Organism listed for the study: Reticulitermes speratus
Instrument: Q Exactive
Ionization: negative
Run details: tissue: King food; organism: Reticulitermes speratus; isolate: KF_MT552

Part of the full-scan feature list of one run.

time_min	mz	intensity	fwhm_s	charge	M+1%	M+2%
21.71	379.863	2.5e5	15	-	-	-
21.71	338.859	2.2e5	11	-	-	-
21.71	351.868	1.7e5	19	-	-	-
21.71	363.876	1.7e5	9	-	-	-
21.71	233.930	1.7e5	11	-	-	-
21.71	239.903	1.7e5	42	-	-	-
21.71	327.254	1.6e5	9	1	13	-
21.71	306.859	1.5e5	9	-	-	-
21.71	311.852	1.4e5	11	-	-	-
21.71	307.856	1.3e5	9	-	-	-
21.71	370.003	1.3e5	30	1	8	-
21.71	221.946	1.2e5	11	-	-	-
21.71	323.997	9.6e4	9	-	-	-
21.71	252.916	8.1e4	37	-	-	-
21.71	356.831	7.2e4	11	-	-	-
21.71	416.847	7.1e4	9	-	-	-
21.71	322.887	6.5e4	34	-	-	-
21.71	299.919	6.5e4	11	-	-	-
21.71	274.859	6.4e4	13	-	-	-
22.00	275.906	6.7e4	35	-	-	-
22.06	304.915	6.3e4	44	-	-	-
22.06	423.385	6.2e4	36	-	-	-
22.09	288.937	6.5e4	40	-	-	-
22.12	570.212	2.1e5	12	1	25	-
22.15	502.224	1.7e6	12	1	30	5
22.15	403.307	6.0e5	11	1	23	4
22.15	473.271	2.6e5	12	1	28	-
22.15	393.278	2.2e5	12	1	23	41
22.15	492.196	1.5e5	12	1	27	40
22.15	445.276	1.1e5	12	1	28	-
22.15	500.229	1.0e5	12	1	30	-
22.15	519.214	9.5e4	12	1	29	-
22.24	468.183	6.0e4	12	1	36	-
22.27	281.249	1.1e5	14	1	16	-
22.27	429.180	6.7e4	18	1	21	29
22.55	465.305	4.8e5	11	1	28	4
22.55	323.900	6.3e4	22	-	-	-
22.68	390.871	1.1e5	12	-	-	-
22.70	500.785	2.1e6	6	1	12	34
22.70	511.793	1.9e6	12	1	18	-
